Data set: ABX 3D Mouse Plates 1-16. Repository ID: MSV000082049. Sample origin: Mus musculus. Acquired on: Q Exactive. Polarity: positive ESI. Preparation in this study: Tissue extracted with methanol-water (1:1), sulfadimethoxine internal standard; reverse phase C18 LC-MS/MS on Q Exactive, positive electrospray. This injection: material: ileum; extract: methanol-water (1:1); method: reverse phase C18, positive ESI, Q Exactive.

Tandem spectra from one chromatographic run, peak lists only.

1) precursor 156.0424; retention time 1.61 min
72.937 (65), 74.097 (16), 90.948 (25), 108.958 (6), 113.964 (89), 114.966 (5), 115.964 (12), 130.063 (10), 131.974 (54), 132.959 (10), 132.977 (6), 156.042 (100)

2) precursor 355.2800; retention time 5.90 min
55.055 (42), 67.055 (55), 69.070 (81), 81.070 (99), 83.086 (71), 93.070 (36), 95.086 (100), 97.101 (43), 107.086 (32), 109.101 (40), 121.101 (31), 123.117 (27), 135.117 (28), 308.900 (23)

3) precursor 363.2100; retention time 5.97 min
235.131 (30), 236.133 (2), 237.110 (42), 238.112 (2), 283.990 (2), 363.215 (100)

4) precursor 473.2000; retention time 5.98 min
61.022 (5), 104.107 (6), 129.122 (6), 154.942 (22), 172.952 (42), 190.963 (7), 210.968 (28), 228.980 (40), 275.270 (6), 282.314 (7), 319.196 (28), 337.204 (45), 455.189 (29), 473.198 (100)

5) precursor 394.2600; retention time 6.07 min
57.962 (4), 248.208 (4), 358.651 (5), 394.265 (100)

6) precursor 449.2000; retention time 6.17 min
136.931 (5), 154.942 (25), 155.010 (5), 156.109 (5), 172.952 (84), 183.042 (11), 190.963 (29), 210.968 (43), 228.978 (58), 246.989 (5), 275.248 (5), 427.840 (5), 431.189 (5), 449.198 (100)

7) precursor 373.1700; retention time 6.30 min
55.935 (10), 72.937 (5), 131.987 (5), 165.971 (12), 282.105 (4), 287.074 (4), 289.090 (5), 303.104 (4), 328.111 (6), 330.129 (15), 331.137 (14), 332.144 (100), 333.150 (33), 350.163 (5)

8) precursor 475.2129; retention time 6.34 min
134.982 (3), 149.915 (3), 154.942 (21), 172.953 (40), 190.963 (13), 192.958 (3), 210.968 (26), 228.979 (30), 246.989 (5), 321.211 (4), 339.221 (12), 457.201 (13), 466.340 (3), 475.214 (100)

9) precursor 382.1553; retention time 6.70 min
55.935 (25), 71.930 (7), 72.937 (25), 90.948 (27), 113.964 (59), 118.968 (7), 129.972 (8), 131.974 (10), 131.987 (8), 141.959 (71), 151.977 (16), 159.969 (100), 201.991 (7), 254.097 (22)

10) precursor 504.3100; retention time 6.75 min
120.967 (8), 139.150 (5), 155.202 (6), 156.986 (5), 164.009 (5), 195.003 (11), 224.134 (5), 341.304 (37), 381.298 (7), 443.253 (23), 461.264 (100), 504.304 (9)

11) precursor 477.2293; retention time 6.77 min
136.932 (18), 154.942 (42), 172.953 (100), 190.964 (36), 210.968 (43), 228.979 (49), 238.807 (4), 241.759 (5), 246.990 (7), 312.276 (5), 341.238 (6), 421.205 (8), 459.220 (9), 477.228 (97)

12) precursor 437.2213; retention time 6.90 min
113.000 (6), 169.026 (9), 317.179 (100), 318.182 (10), 335.190 (26), 373.189 (8)

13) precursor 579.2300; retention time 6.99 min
135.823 (4), 188.925 (12), 212.949 (9), 222.899 (5), 227.936 (10), 236.834 (5), 239.935 (19), 256.939 (100), 294.954 (38), 312.965 (31), 377.974 (6), 504.846 (6)

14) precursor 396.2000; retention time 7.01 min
116.984 (8), 131.000 (7), 174.990 (24), 185.047 (22), 189.006 (32), 199.027 (32), 201.042 (31), 217.038 (9), 229.074 (36), 231.089 (10), 243.091 (7), 355.181 (26), 372.191 (9), 373.189 (100)

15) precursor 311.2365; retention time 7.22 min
55.055 (9), 57.034 (8), 67.055 (10), 69.070 (18), 81.070 (17), 83.086 (14), 95.086 (18), 97.101 (12), 121.101 (11), 135.117 (8), 159.081 (8), 227.180 (10), 293.226 (32), 311.234 (100)

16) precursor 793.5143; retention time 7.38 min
86.096 (5), 319.195 (93), 320.198 (8), 337.205 (100), 338.210 (11), 360.223 (5), 393.232 (44), 439.236 (9)

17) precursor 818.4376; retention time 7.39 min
62.982 (14), 86.097 (9), 88.997 (21), 323.197 (7), 325.212 (100), 428.161 (13), 818.434 (10)

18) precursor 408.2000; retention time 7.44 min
113.000 (48), 169.026 (89), 170.030 (4), 331.135 (6), 333.150 (15), 334.160 (11), 335.167 (100), 336.171 (8), 376.194 (5)

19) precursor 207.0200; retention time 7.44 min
115.964 (100), 116.972 (7), 133.975 (38), 156.991 (6), 165.991 (6), 184.002 (11)

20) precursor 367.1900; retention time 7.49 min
116.972 (52), 116.984 (26), 131.000 (22), 145.016 (27), 158.995 (34), 173.011 (67), 174.990 (80), 177.006 (42), 187.027 (25), 189.006 (76), 203.022 (20), 303.146 (100), 321.157 (74), 339.168 (25)

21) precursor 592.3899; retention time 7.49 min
55.935 (82), 71.930 (34), 72.938 (59), 73.945 (29), 90.948 (80), 129.971 (47), 131.987 (63), 151.977 (53), 185.997 (39), 188.013 (36), 201.993 (35), 282.128 (100), 301.145 (38), 319.158 (34)

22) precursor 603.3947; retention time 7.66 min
55.935 (16), 90.948 (7), 128.964 (7), 151.977 (6), 155.987 (13), 228.045 (14), 238.065 (7), 242.060 (6), 251.073 (7), 252.081 (19), 256.076 (17), 306.129 (13), 308.143 (100), 326.154 (8)

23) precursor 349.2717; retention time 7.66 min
55.935 (33), 72.937 (29), 90.948 (32), 151.977 (20), 238.066 (20), 251.074 (23), 252.081 (20), 269.084 (32), 306.129 (25), 307.134 (23), 308.143 (84), 309.151 (45), 327.162 (63), 349.272 (100)

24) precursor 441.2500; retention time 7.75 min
321.210 (50), 322.213 (5), 339.221 (100), 340.225 (10), 357.232 (5), 362.238 (4), 395.247 (12)

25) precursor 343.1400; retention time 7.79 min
131.000 (13), 166.985 (10), 167.036 (15), 174.990 (12), 189.006 (17), 203.021 (15), 219.017 (8), 231.017 (10), 245.032 (39), 258.747 (9), 259.047 (10), 267.089 (9), 286.117 (9), 343.143 (100)

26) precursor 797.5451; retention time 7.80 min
70.066 (5), 214.269 (5), 231.832 (5), 321.210 (52), 322.215 (6), 339.222 (100), 340.226 (9), 348.978 (7), 357.231 (7), 389.319 (5), 395.250 (38), 395.294 (9), 441.257 (9), 687.388 (7)

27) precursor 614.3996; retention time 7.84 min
55.935 (10), 72.937 (6), 90.948 (8), 151.977 (7), 165.971 (7), 255.068 (6), 275.073 (14), 277.088 (15), 278.096 (14), 291.104 (6), 295.099 (8), 332.144 (14), 334.159 (100), 335.164 (13)

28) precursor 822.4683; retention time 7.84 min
62.982 (8), 88.997 (22), 327.227 (100), 328.231 (7), 430.176 (23), 448.187 (4), 822.472 (11)

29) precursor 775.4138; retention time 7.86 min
317.176 (5), 335.188 (6), 419.122 (100), 420.123 (15), 437.130 (20)

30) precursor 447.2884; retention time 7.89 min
98.984 (34), 155.011 (73), 183.042 (100), 403.719 (4)
